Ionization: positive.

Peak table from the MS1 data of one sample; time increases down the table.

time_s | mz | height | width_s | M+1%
252 | 814.105 | 1.4e4 | 2 | -
252 | 700.932 | 1.3e4 | 2 | -
252 | 605.813 | 4.2e4 | 2 | -
252 | 689.924 | 4.2e4 | 3 | -
252 | 599.946 | 3.9e4 | 2 | -
252 | 696.439 | 3.8e4 | 2 | -
252 | 593.235 | 3.6e4 | 2 | -
252 | 606.378 | 3.5e4 | 2 | 41
252 | 600.798 | 3.2e4 | 3 | -
252 | 599.666 | 3.1e4 | 2 | -
252 | 696.271 | 3.0e4 | 3 | 107
252 | 599.380 | 2.8e4 | 3 | -
252 | 600.947 | 2.8e4 | 3 | -
252 | 832.121 | 2.5e4 | 2 | -
252 | 607.088 | 2.4e4 | 2 | -
252 | 704.438 | 2.3e4 | 2 | 95
252 | 824.502 | 2.3e4 | 2 | -
252 | 823.514 | 2.2e4 | 2 | -
252 | 696.930 | 2.2e4 | 2 | 164
252 | 831.913 | 2.2e4 | 2 | -
252 | 600.660 | 2.2e4 | 2 | -
252 | 597.795 | 2.2e4 | 2 | -
252 | 599.807 | 2.1e4 | 3 | -
252 | 606.807 | 2.1e4 | 2 | -
252 | 690.590 | 2.1e4 | 2 | -
252 | 833.108 | 2.1e4 | 2 | -
252 | 696.771 | 2.0e4 | 2 | 162
252 | 688.767 | 2.0e4 | 2 | -
252 | 697.929 | 1.9e4 | 2 | 71
252 | 600.518 | 1.9e4 | 2 | -
252 | 606.951 | 1.8e4 | 3 | -
252 | 833.315 | 1.6e4 | 2 | -
252 | 597.940 | 1.6e4 | 2 | -
252 | 696.109 | 1.6e4 | 2 | -
252 | 841.518 | 1.4e4 | 2 | -
252 | 842.118 | 1.3e4 | 3 | -
252 | 712.605 | 1.3e4 | 2 | -
252 | 113.963 | 1.2e4 | 85 | -
253 | 606.521 | 3.7e4 | 2 | -
253 | 599.525 | 3.5e4 | 2 | -
253 | 612.810 | 3.4e4 | 3 | -
253 | 606.666 | 3.4e4 | 2 | -
253 | 612.668 | 3.2e4 | 2 | 49
253 | 612.105 | 3.0e4 | 2 | -
253 | 605.956 | 3.0e4 | 2 | -
253 | 605.671 | 2.9e4 | 2 | -
253 | 703.777 | 2.9e4 | 2 | 66
253 | 611.959 | 2.8e4 | 3 | -
253 | 704.603 | 2.8e4 | 2 | -
253 | 703.612 | 2.6e4 | 3 | 91
253 | 612.955 | 2.5e4 | 2 | -
253 | 711.119 | 2.4e4 | 2 | 66
253 | 606.104 | 2.2e4 | 2 | -
253 | 840.926 | 2.2e4 | 2 | -
253 | 711.773 | 2.1e4 | 2 | -
253 | 840.725 | 2.1e4 | 2 | -
253 | 711.940 | 2.1e4 | 2 | -
253 | 607.232 | 2.0e4 | 2 | -
253 | 601.088 | 2.0e4 | 2 | -
253 | 849.731 | 2.0e4 | 2 | -
253 | 710.949 | 1.8e4 | 2 | 104
253 | 613.378 | 1.8e4 | 2 | -
253 | 841.717 | 1.7e4 | 2 | -
253 | 618.261 | 1.6e4 | 2 | -
253 | 613.098 | 1.5e4 | 2 | -
253 | 686.103 | 1.4e4 | 2 | -
253 | 603.799 | 1.3e4 | 2 | -
253 | 609.666 | 1.3e4 | 1 | -
253 | 599.235 | 1.3e4 | 2 | -
253 | 618.678 | 1.2e4 | 2 | -
253 | 611.815 | 1.2e4 | 2 | -
253 | 841.325 | 1.2e4 | 1 | -
253 | 615.813 | 1.2e4 | 2 | -
253 | 850.921 | 1.1e4 | 2 | -
253 | 613.238 | 1.1e4 | 2 | -
253 | 607.944 | 1.0e4 | 2 | -
253 | 619.101 | 2.6e4 | 2 | -
253 | 612.255 | 2.1e4 | 2 | -
253 | 619.242 | 2.0e4 | 2 | -
253 | 618.393 | 2.0e4 | 2 | -
253 | 625.388 | 2.0e4 | 2 | -
253 | 718.453 | 1.9e4 | 2 | -
253 | 719.280 | 1.9e4 | 2 | -
253 | 618.536 | 1.9e4 | 2 | -
253 | 618.815 | 1.8e4 | 2 | -
253 | 619.667 | 1.7e4 | 2 | -
253 | 718.283 | 1.7e4 | 2 | 101
253 | 841.915 | 1.7e4 | 2 | -
253 | 849.524 | 1.6e4 | 2 | 76
253 | 841.127 | 1.4e4 | 2 | -
253 | 625.115 | 1.4e4 | 2 | -
253 | 849.934 | 1.3e4 | 2 | -
253 | 615.957 | 1.3e4 | 2 | -
253 | 705.436 | 1.3e4 | 2 | -
253 | 619.529 | 1.3e4 | 2 | -
253 | 726.780 | 1.2e4 | 2 | -
253 | 858.736 | 1.2e4 | 2 | -
253 | 712.768 | 1.2e4 | 2 | -
253 | 867.340 | 1.2e4 | 2 | -
253 | 625.673 | 1.2e4 | 2 | -
253 | 610.377 | 1.1e4 | 2 | -
253 | 704.936 | 1.0e4 | 2 | 159
253 | 612.390 | 9.0e3 | 2 | -
253 | 618.956 | 2.8e4 | 3 | -
253 | 625.249 | 2.0e4 | 2 | -
253 | 624.687 | 1.8e4 | 2 | -
253 | 631.676 | 1.7e4 | 2 | -
253 | 619.809 | 1.7e4 | 3 | -
253 | 631.819 | 1.7e4 | 2 | -
253 | 624.828 | 1.7e4 | 2 | -
253 | 630.829 | 1.7e4 | 2 | -
253 | 625.536 | 1.6e4 | 2 | -
253 | 631.540 | 1.6e4 | 2 | -
253 | 725.789 | 1.5e4 | 2 | -
253 | 719.111 | 1.4e4 | 2 | 86
253 | 858.535 | 1.4e4 | 2 | -
253 | 725.626 | 1.3e4 | 2 | 94
253 | 726.614 | 1.3e4 | 2 | -
253 | 637.828 | 1.3e4 | 2 | -
253 | 859.528 | 1.2e4 | 2 | -
253 | 859.322 | 1.2e4 | 2 | -
253 | 733.949 | 1.1e4 | 3 | -
253 | 632.389 | 9.6e3 | 2 | -
253 | 637.123 | 9.6e3 | 2 | -
253 | 631.962 | 9.5e3 | 2 | -
253 | 719.614 | 8.6e3 | 2 | 85
253 | 732.960 | 8.6e3 | 2 | 114
253 | 867.540 | 8.1e3 | 2 | -
254 | 630.973 | 1.9e4 | 2 | -
254 | 637.972 | 1.6e4 | 2 | -
254 | 626.100 | 1.3e4 | 2 | -
254 | 637.261 | 1.2e4 | 2 | -
254 | 733.786 | 1.0e4 | 2 | 72
254 | 632.533 | 9.7e3 | 2 | -
254 | 632.245 | 9.4e3 | 2 | -
254 | 741.295 | 9.1e3 | 2 | -
254 | 877.136 | 8.6e3 | 2 | -
254 | 740.634 | 6.7e3 | 2 | -
254 | 631.118 | 1.5e4 | 2 | -
254 | 638.111 | 1.1e4 | 2 | -
254 | 643.550 | 9.0e3 | 2 | -
254 | 885.154 | 7.6e3 | 2 | -
254 | 638.677 | 7.3e3 | 2 | -
254 | 643.978 | 6.9e3 | 2 | -
254 | 643.693 | 6.8e3 | 2 | -
254 | 748.634 | 5.4e3 | 2 | -
254 | 643.407 | 7.6e3 | 2 | -
254 | 644.400 | 7.2e3 | 2 | -
254 | 649.700 | 6.5e3 | 2 | -
254 | 649.837 | 6.2e3 | 2 | -
254 | 582.363 | 4.1e3 | 2 | -
254 | 650.552 | 7.0e3 | 2 | -
254 | 656.835 | 6.0e3 | 2 | -
254 | 656.695 | 4.3e3 | 2 | -
254 | 762.473 | 4.0e3 | 2 | -
255 | 282.907 | 4.1e3 | 6 | -
255 | 455.290 | 1.1e4 | 3 | 25
255 | 314.135 | 4.7e3 | 3 | -
256 | 247.244 | 1.5e4 | 3 | -
256 | 439.163 | 4.9e3 | 3 | -
257 | 479.142 | 2.5e4 | 3 | 16
257 | 429.237 | 4.7e3 | 3 | -
258 | 290.074 | 7.8e3 | 5 | -
258 | 202.215 | 7.1e3 | 3 | -
258 | 398.340 | 4.7e3 | 3 | -
259 | 353.227 | 6.1e3 | 3 | -
259 | 290.945 | 4.6e3 | 16 | -
259 | 245.135 | 4.2e3 | 2 | -
259 | 262.113 | 5.6e3 | 3 | -
261 | 199.181 | 1.9e4 | 3 | 13
261 | 262.236 | 6.1e3 | 3 | -
261 | 282.903 | 3.9e3 | 5 | -
262 | 738.437 | 3.9e3 | 3 | 67
262 | 558.361 | 2.8e4 | 3 | 28
262 | 412.285 | 2.7e4 | 3 | 30
262 | 252.633 | 8.6e3 | 4 | -
263 | 430.293 | 2.1e4 | 3 | 24
263 | 488.293 | 7.0e3 | 3 | 32
263 | 504.261 | 9.8e3 | 3 | 27
264 | 257.979 | 4.8e3 | 3 | -
264 | 245.135 | 7.3e3 | 3 | -
264 | 163.074 | 3.9e3 | 3 | -
264 | 246.151 | 1.7e4 | 4 | -
267 | 134.116 | 7.2e3 | 16 | -
270 | 282.903 | 4.2e3 | 6 | -
271 | 298.046 | 3.3e4 | 1 | -
271 | 215.923 | 3.1e4 | 1 | -
271 | 280.099 | 6.1e3 | 1 | -
271 | 141.958 | 5.2e3 | 26 | -
273 | 160.986 | 8.8e3 | 107 | -
274 | 557.220 | 4.6e3 | 3 | 31
276 | 287.173 | 1.1e4 | 2 | 14
276 | 265.190 | 3.9e3 | 3 | -
276 | 255.945 | 1.7e4 | 3 | 21
276 | 287.170 | 1.0e4 | 3 | 15
277 | 128.019 | 1.4e4 | 124 | -
277 | 282.907 | 4.3e3 | 3 | -
277 | 143.995 | 4.5e4 | 107 | -
277 | 367.135 | 8.0e3 | 3 | 17
278 | 82.014 | 4.2e3 | 106 | -
278 | 282.903 | 4.2e3 | 2 | -
278 | 250.174 | 9.1e3 | 3 | -
280 | 362.193 | 5.2e3 | 3 | -
281 | 290.944 | 4.9e3 | 89 | -
282 | 128.950 | 1.1e4 | 123 | -
282 | 271.188 | 9.5e3 | 2 | -
283 | 225.195 | 2.9e4 | 3 | -
283 | 344.212 | 4.7e3 | 3 | 32
283 | 247.176 | 3.8e3 | 4 | -
283 | 223.063 | 5.5e3 | 3 | -
284 | 260.169 | 4.0e3 | 1 | -
284 | 292.153 | 4.5e4 | 4 | 14
284 | 308.125 | 5.6e3 | 3 | -
285 | 165.045 | 3.9e3 | 122 | -
286 | 219.896 | 4.1e3 | 55 | -
287 | 359.289 | 6.3e3 | 3 | 25
287 | 282.907 | 4.7e3 | 3 | -
288 | 369.105 | 6.8e3 | 3 | 19
288 | 232.927 | 9.6e3 | 124 | -
288 | 760.584 | 4.1e3 | 48 | -
289 | 126.989 | 4.6e3 | 123 | -
290 | 355.263 | 2.2e4 | 3 | 21
290 | 373.274 | 7.2e3 | 2 | 26
290 | 353.154 | 6.6e3 | 3 | 17
291 | 344.873 | 4.2e3 | 106 | -
291 | 256.954 | 3.9e3 | 4 | -
291 | 309.131 | 2.0e4 | 3 | 13
291 | 475.241 | 6.4e3 | 3 | 24
291 | 282.907 | 4.7e3 | 5 | -
291 | 365.275 | 4.2e3 | 3 | -
292 | 255.157 | 3.9e3 | 3 | -
294 | 255.945 | 1.7e4 | 4 | -
294 | 299.183 | 3.0e4 | 3 | 13
294 | 488.267 | 5.5e3 | 3 | 26
294 | 414.299 | 3.7e4 | 3 | 25
294 | 472.301 | 4.4e3 | 3 | 32
294 | 432.309 | 3.9e3 | 3 | -
296 | 230.246 | 3.2e4 | 3 | 14
296 | 130.966 | 2.0e4 | 79 | -
296 | 318.300 | 3.9e3 | 3 | 24
297 | 156.040 | 5.6e3 | 124 | -
298 | 290.267 | 4.3e4 | 3 | 14
298 | 97.991 | 4.1e4 | 108 | -
299 | 245.077 | 5.2e3 | 3 | -
299 | 614.181 | 4.5e3 | 4 | 34
299 | 385.304 | 8.4e3 | 3 | 24
299 | 288.287 | 7.9e3 | 6 | -
300 | 215.092 | 4.5e3 | 50 | -
300 | 414.299 | 3.0e4 | 3 | 23
300 | 488.267 | 5.6e3 | 3 | -
300 | 432.310 | 4.9e3 | 3 | -
300 | 472.301 | 4.0e3 | 3 | -
301 | 215.923 | 3.3e4 | 1 | -
301 | 198.940 | 1.3e4 | 107 | -
301 | 273.955 | 8.5e3 | 72 | -
301 | 194.153 | 7.8e3 | 49 | -
301 | 280.100 | 7.3e3 | 2 | -
301 | 255.942 | 2.0e4 | 53 | -
301 | 167.011 | 1.8e4 | 122 | -
301 | 139.017 | 7.4e3 | 123 | -
301 | 90.526 | 4.7e3 | 49 | -
302 | 272.257 | 7.5e3 | 4 | -
302 | 254.249 | 5.1e3 | 3 | -
305 | 200.236 | 4.2e4 | 3 | 14
306 | 288.287 | 2.6e4 | 2 | 19
306 | 443.233 | 8.4e3 | 3 | 31
306 | 491.229 | 3.5e4 | 3 | 22
306 | 215.158 | 3.2e4 | 3 | 13
306 | 535.205 | 1.6e4 | 3 | 22
306 | 169.045 | 5.1e3 | 122 | -
307 | 142.976 | 2.6e4 | 125 | -
307 | 318.104 | 9.1e3 | 4 | 13
307 | 158.961 | 8.8e3 | 118 | -
307 | 282.907 | 4.7e3 | 10 | -
307 | 391.190 | 5.6e3 | 3 | 24
307 | 255.945 | 1.8e4 | 8 | -
307 | 391.195 | 5.5e3 | 3 | 25
307 | 208.943 | 4.3e3 | 73 | -
308 | 123.040 | 1.2e4 | 124 | -
308 | 90.507 | 4.2e3 | 4 | -
309 | 218.151 | 4.6e3 | 121 | -
309 | 134.116 | 8.4e3 | 107 | -
310 | 214.252 | 1.8e4 | 3 | -
310 | 348.990 | 4.4e3 | 4 | -
310 | 348.211 | 4.0e3 | 3 | -
310 | 350.987 | 4.2e3 | 4 | -
311 | 327.178 | 3.9e3 | 3 | -
312 | 256.299 | 6.0e3 | 2 | -
313 | 255.945 | 1.7e4 | 3 | -
313 | 228.270 | 6.9e3 | 3 | -
313 | 90.526 | 4.6e3 | 9 | -
313 | 230.246 | 2.4e4 | 3 | -
314 | 344.279 | 7.9e3 | 3 | 18
315 | 219.896 | 4.0e3 | 49 | -
315 | 239.966 | 1.2e4 | 124 | 16
316 | 90.507 | 4.7e3 | 3 | -
317 | 238.216 | 4.7e3 | 3 | -
317 | 272.933 | 9.8e3 | 109 | -
317 | 358.215 | 9.4e3 | 3 | 29
317 | 839.460 | 5.5e3 | 3 | -
318 | 839.666 | 4.4e3 | 3 | -
318 | 839.258 | 3.8e3 | 3 | 31
318 | 255.942 | 1.8e4 | 8 | -
318 | 110.008 | 1.2e4 | 124 | -
319 | 174.127 | 1.5e4 | 4 | 16
320 | 280.263 | 3.4e4 | 3 | 19
320 | 298.274 | 5.8e3 | 3 | 23
320 | 369.311 | 5.5e3 | 3 | -
320 | 209.188 | 4.9e3 | 5 | 17
321 | 158.026 | 2.2e4 | 125 | -
321 | 324.235 | 8.8e3 | 3 | 24
322 | 372.232 | 6.6e3 | 3 | 30
323 | 184.002 | 1.2e4 | 116 | -
323 | 282.907 | 4.8e3 | 9 | -
323 | 255.945 | 1.8e4 | 3 | -
324 | 282.903 | 4.8e3 | 8 | -
325 | 437.193 | 1.8e4 | 4 | 20
325 | 255.942 | 1.7e4 | 4 | -
325 | 453.169 | 6.6e3 | 6 | 25
325 | 415.210 | 6.3e3 | 4 | 29
325 | 438.194 | 3.9e3 | 2 | 18
325 | 514.316 | 3.9e3 | 4 | 34
326 | 256.953 | 4.1e3 | 69 | -
327 | 346.197 | 4.2e4 | 3 | 15
327 | 429.368 | 3.4e4 | 3 | 23
327 | 268.261 | 6.6e3 | 4 | 19
327 | 362.173 | 5.2e3 | 3 | -
327 | 459.465 | 3.5e4 | 3 | -
327 | 238.109 | 1.8e4 | 3 | -
327 | 325.138 | 8.3e3 | 3 | 17
327 | 159.076 | 7.6e3 | 3 | -
327 | 307.128 | 7.4e3 | 3 | -
327 | 482.323 | 5.0e3 | 3 | 29
327 | 255.945 | 1.6e4 | 3 | -
327 | 521.216 | 4.5e3 | 3 | 27
328 | 257.979 | 4.2e3 | 3 | -
328 | 288.197 | 1.5e4 | 4 | 14
328 | 273.955 | 4.4e3 | 8 | -
329 | 337.233 | 5.0e3 | 6 | -
329 | 293.207 | 9.3e3 | 6 | 15
329 | 395.324 | 5.1e3 | 4 | 30
330 | 468.307 | 8.0e3 | 3 | 22
330 | 370.293 | 6.0e3 | 3 | -
330 | 302.305 | 4.2e4 | 3 | 17
330 | 457.230 | 6.3e3 | 3 | -
331 | 215.923 | 3.2e4 | 2 | -
331 | 88.953 | 1.5e4 | 2 | -
331 | 318.878 | 9.1e3 | 1 | -
331 | 101.950 | 9.0e3 | 1 | -
331 | 345.883 | 7.3e3 | 2 | -
331 | 151.035 | 6.0e3 | 116 | -
331 | 214.089 | 4.0e4 | 125 | 11
331 | 255.945 | 1.9e4 | 2 | -
331 | 539.208 | 1.2e4 | 4 | 25
332 | 112.978 | 1.3e4 | 124 | -
332 | 531.267 | 5.7e3 | 3 | 27
332 | 357.277 | 3.9e3 | 3 | -
333 | 258.278 | 5.0e3 | 3 | -
333 | 318.301 | 1.7e4 | 3 | 20
333 | 272.200 | 1.1e4 | 3 | 19
333 | 282.907 | 4.4e3 | 3 | -
334 | 288.197 | 1.8e4 | 3 | -
336 | 426.260 | 6.5e3 | 3 | -
336 | 273.955 | 4.2e3 | 41 | -
336 | 455.386 | 1.3e4 | 3 | -
337 | 175.131 | 6.1e3 | 3 | 14
337 | 255.945 | 1.6e4 | 3 | -
337 | 382.314 | 9.8e3 | 3 | -
337 | 104.106 | 2.8e4 | 4 | 4
337 | 253.633 | 2.0e4 | 3 | 24
337 | 490.289 | 1.1e4 | 3 | 26
337 | 321.133 | 8.1e3 | 4 | -
337 | 552.260 | 8.0e3 | 3 | 32
337 | 149.060 | 5.2e3 | 3 | -
337 | 295.607 | 4.3e3 | 3 | -
338 | 321.129 | 7.5e3 | 3 | 20
338 | 262.637 | 4.1e3 | 4 | -
338 | 627.532 | 3.9e3 | 93 | -
338 | 357.278 | 5.5e3 | 3 | 25
339 | 282.277 | 4.7e3 | 3 | 21
340 | 518.324 | 8.5e3 | 3 | 25
340 | 282.907 | 4.5e3 | 2 | -
341 | 350.252 | 5.7e3 | 5 | 31
341 | 542.322 | 4.7e3 | 4 | 34
341 | 542.329 | 4.7e3 | 4 | 34
341 | 282.903 | 4.4e3 | 4 | -
342 | 228.267 | 2.5e4 | 3 | 16
342 | 185.114 | 4.7e3 | 85 | -
344 | 284.292 | 2.1e4 | 3 | -
344 | 255.942 | 1.6e4 | 21 | -
344 | 266.284 | 7.8e3 | 3 | 20
344 | 264.268 | 6.0e3 | 3 | -
344 | 384.239 | 4.0e3 | 3 | -
344 | 300.288 | 3.5e4 | 3 | 17
344 | 322.270 | 1.6e4 | 3 | 19
344 | 252.269 | 9.3e3 | 3 | 16
344 | 149.060 | 8.1e3 | 3 | -
344 | 301.296 | 6.4e3 | 3 | -
345 | 81.520 | 1.9e4 | 122 | -
346 | 282.907 | 4.3e3 | 2 | -
